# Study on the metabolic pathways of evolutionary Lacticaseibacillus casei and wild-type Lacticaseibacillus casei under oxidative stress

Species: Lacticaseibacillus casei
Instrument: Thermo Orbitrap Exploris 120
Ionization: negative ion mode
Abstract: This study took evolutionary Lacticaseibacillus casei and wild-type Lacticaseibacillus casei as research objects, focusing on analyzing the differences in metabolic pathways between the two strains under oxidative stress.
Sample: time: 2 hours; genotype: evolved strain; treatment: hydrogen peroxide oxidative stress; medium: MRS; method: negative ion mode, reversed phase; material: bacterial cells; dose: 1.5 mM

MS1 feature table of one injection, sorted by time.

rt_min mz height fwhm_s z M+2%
3.46 172.0770 1.1e6 3 - -
3.46 454.2676 9.7e5 3 1 -
3.46 724.3178 9.4e5 2 1 -
3.46 173.0934 8.1e5 2 - -
3.46 519.2673 7.8e5 3 - -
3.46 220.0618 4.5e5 2 - -
3.46 606.7636 4.3e5 3 2 -
3.46 478.2422 4.3e5 3 - -
3.46 440.2158 4.3e5 3 - -
3.46 801.3814 4.2e5 2 - -
3.46 770.4073 2.1e6 3 1 -
3.46 280.1194 1.9e6 3 1 -
3.46 541.2998 1.6e6 5 1 -
3.46 754.4126 1.2e6 2 1 -
3.46 480.2834 8.1e5 2 - -
3.46 686.3673 7.0e5 2 1 -
3.46 659.3095 5.7e5 2 1 -
3.46 525.2323 5.5e5 3 - -
3.46 814.7940 4.5e5 5 2 -
3.47 259.1302 2.7e6 2 1 -
3.47 397.2460 2.7e6 3 1 -
3.47 215.1039 1.9e6 2 1 -
3.47 229.1196 1.2e6 5 - -
3.47 646.2571 6.7e5 3 1 -
3.47 334.1178 6.4e5 2 - -
3.47 518.2625 5.9e5 2 - -
3.47 247.0727 5.7e5 3 - -
3.47 302.1516 5.4e5 2 - -
3.47 427.2564 5.3e5 3 - -
3.47 564.2319 5.0e5 5 - -
3.47 399.1890 9.6e5 3 1 -
3.47 272.1619 5.7e5 3 - -
3.47 511.2892 3.2e6 2 1 -
3.47 304.1042 1.3e6 7 - -
3.47 525.3049 9.8e5 2 1 -
3.48 715.2796 2.5e6 2 1 11
3.48 691.3426 1.8e6 2 1 -
3.48 243.1717 1.2e6 2 1 -
3.48 588.7464 8.8e5 2 2 -
3.48 479.2152 8.0e5 2 1 -
3.48 197.0934 7.9e5 2 - -
3.48 501.2568 7.9e5 4 - -
3.48 645.2743 5.6e5 1 - -
3.48 413.2409 5.1e5 5 - -
3.48 603.2874 5.0e5 4 - -
3.48 633.2907 4.9e5 2 - -
3.48 275.1040 1.7e6 2 - -
3.48 300.0993 1.7e6 2 1 -
3.48 202.0723 1.5e6 3 1 -
3.48 567.2792 1.4e6 2 1 -
3.48 225.0408 4.7e5 2 - -
3.48 364.1879 4.6e5 4 - -
3.48 882.3558 4.4e5 2 1 -
3.48 485.1898 4.2e5 2 - -
3.48 358.1775 4.2e5 3 - -
3.49 305.0704 2.9e6 2 1 -
3.49 207.0301 2.0e6 2 1 -
3.49 342.1672 1.2e6 2 - -
3.49 772.3812 1.0e6 2 2 -
3.49 126.0020 8.5e5 2 - -
3.49 197.1298 5.9e5 2 - -
3.49 477.1628 4.9e5 2 - -
3.49 483.2465 2.7e6 2 1 -
3.49 169.9919 2.1e6 2 - -
3.49 277.0963 1.3e6 2 - -
3.50 721.3176 2.6e6 3 1 13
3.50 634.2567 1.8e6 4 1 12
3.50 915.4242 7.6e5 3 1 -
3.50 844.4349 6.1e5 2 1 -
3.50 642.3477 5.9e5 2 - -
3.50 356.0989 1.7e6 3 1 -
3.50 130.0875 1.0e6 3 - -
3.50 770.3589 6.7e5 2 - -
3.50 508.2416 6.2e5 3 - -
3.50 491.1789 5.8e5 2 - -
3.50 747.3328 4.2e5 3 - -
3.51 173.0933 1.2e6 2 - -
3.51 427.2197 8.8e5 3 1 -
3.51 542.2475 8.2e5 2 1 -
3.51 492.2576 5.8e5 3 - -
3.51 858.4017 2.9e6 3 1 12
3.51 320.1619 1.9e6 2 1 -
3.51 328.2246 1.7e6 3 1 -
3.51 439.2207 1.4e6 2 1 -
3.51 312.1569 1.3e6 2 1 -
3.51 300.1358 7.4e5 4 - -
3.51 565.2636 6.4e5 2 1 -
3.51 482.2989 5.3e5 2 - -
3.51 535.2404 5.0e5 2 1 -
3.51 705.3953 4.6e5 3 1 -
3.51 448.2312 4.6e5 4 - -
3.51 257.1145 4.4e5 3 - -
3.52 326.1725 2.9e6 2 1 -
3.52 674.3166 1.6e6 3 1 -
3.52 362.1492 1.1e6 2 1 36
3.52 75.8203 7.6e5 2 - -
3.52 334.1776 6.1e5 2 - -
3.52 364.2013 5.5e5 2 - -
3.52 406.1391 5.0e5 2 - -
3.52 178.0511 1.3e6 2 - -
3.52 647.3139 5.7e5 3 - -
3.52 362.1358 5.2e5 2 1 -
3.52 735.3301 4.4e5 3 - -
3.52 385.2463 4.3e5 2 - -
3.53 892.4550 2.1e6 3 2 -
3.53 573.2890 8.7e5 2 - -
3.53 415.1992 8.1e5 3 1 -
3.53 344.1829 5.7e5 2 - -
3.53 70.3700 4.7e5 3 - -
3.53 315.1201 2.3e6 4 1 -
3.53 357.2145 1.7e6 4 1 -
3.53 371.2302 8.4e5 6 1 -
3.53 340.2244 8.1e5 3 1 -
3.53 584.2136 6.2e5 2 1 31
3.53 563.2928 5.3e5 4 - -
3.53 392.1831 4.7e5 5 - -
3.53 665.3285 4.1e5 2 - -
3.54 626.3525 2.3e6 2 1 8
3.54 358.1986 2.1e6 5 1 -
3.54 652.3684 7.6e5 4 - -
3.54 378.1672 6.9e5 2 1 -
3.54 464.2252 6.0e5 3 - -
3.54 366.1803 5.6e5 3 - -
3.54 441.2360 1.5e6 4 1 -
3.54 589.2379 1.2e6 2 2 -
3.54 202.9755 9.2e5 3 - -
3.54 404.1467 8.6e5 2 - -
3.54 233.0570 6.7e5 3 - -
3.54 751.4380 5.0e5 2 1 -
3.54 83.7094 4.8e5 2 - -
3.54 204.9725 4.7e5 3 - -
3.54 421.2090 4.4e5 4 - -
3.55 657.3262 2.6e6 3 1 9
3.55 344.2191 1.3e6 4 - -
3.55 577.2640 1.0e6 2 1 29
3.55 696.3462 6.7e5 2 2 -
3.55 673.3412 5.7e5 2 1 -
3.55 452.2155 5.4e5 4 - -
3.55 675.2643 4.1e5 2 - -
3.55 884.4571 1.7e6 3 2 -
3.55 277.1560 9.6e5 2 - -
3.55 598.2157 9.2e5 3 1 -
3.55 342.2400 5.7e5 2 - -
3.55 350.1853 5.4e5 5 - -
3.55 273.0883 4.7e5 2 - -
3.55 607.3186 4.4e5 4 - -
3.55 366.1460 4.2e5 2 - -
3.55 390.1308 1.1e6 3 1 -
3.55 188.0930 9.0e5 2 - -
3.55 556.3372 7.2e5 1 - -
3.55 672.3363 4.8e5 4 - -
3.55 572.3312 4.6e5 2 - -
3.56 470.2624 2.5e6 4 1 -
3.56 197.1297 1.6e6 2 - -
3.56 304.1153 1.3e6 3 1 -
3.56 542.3207 1.1e6 2 1 -
3.56 819.3731 9.8e5 2 1 -
3.56 242.1165 7.7e5 3 - -
3.56 667.4031 7.1e5 1 1 -
3.56 602.3058 6.7e5 2 1 -
3.56 336.1698 6.5e5 3 - -
3.56 737.3489 6.1e5 3 - -
3.56 567.3156 5.5e5 5 - -
3.56 756.3349 5.1e5 2 1 -
3.56 493.2667 4.3e5 3 - -
3.56 471.2451 4.2e5 2 - -
3.56 431.2303 2.3e6 3 1 -
3.56 766.3754 2.2e6 3 2 -
3.56 332.1256 1.9e6 4 - -
3.56 400.2090 1.6e6 1 - -
3.56 473.2258 1.1e6 3 1 28
3.56 275.1039 7.9e5 2 1 -
3.56 562.2521 7.6e5 2 1 -
3.57 372.2142 3.0e6 3 1 -
3.57 293.1146 2.0e6 2 - -
3.57 229.1559 1.3e6 2 1 -
3.57 435.2248 5.4e5 2 - -
3.57 611.2579 5.1e5 2 - -
3.57 908.4759 4.9e5 1 1 -
3.57 231.0776 4.3e5 2 - -
3.57 227.0134 2.0e6 2 - -
3.57 391.1980 1.0e6 2 - -
3.57 74.0390 9.2e5 2 - -
3.57 537.2690 7.8e5 2 - -
3.57 559.2164 5.1e5 3 - -
3.58 751.3646 2.1e6 2 1 -
3.58 525.3047 1.1e6 2 1 -
3.58 651.3000 4.9e5 2 1 -
3.58 243.1353 1.5e6 3 1 -
3.58 684.3860 1.2e6 2 1 -
3.58 356.1828 1.0e6 3 1 -
3.58 480.2832 6.5e5 2 1 -
3.58 667.8348 6.2e5 2 - -
3.58 819.4271 5.5e5 4 1 -
3.58 494.2987 4.2e5 3 - -
3.59 491.2153 3.4e6 2 1 -
3.59 621.2902 1.9e6 2 1 32
3.59 645.2894 1.3e6 3 1 -
3.59 249.0883 1.2e6 2 - -
3.59 771.3689 1.2e6 2 1 -
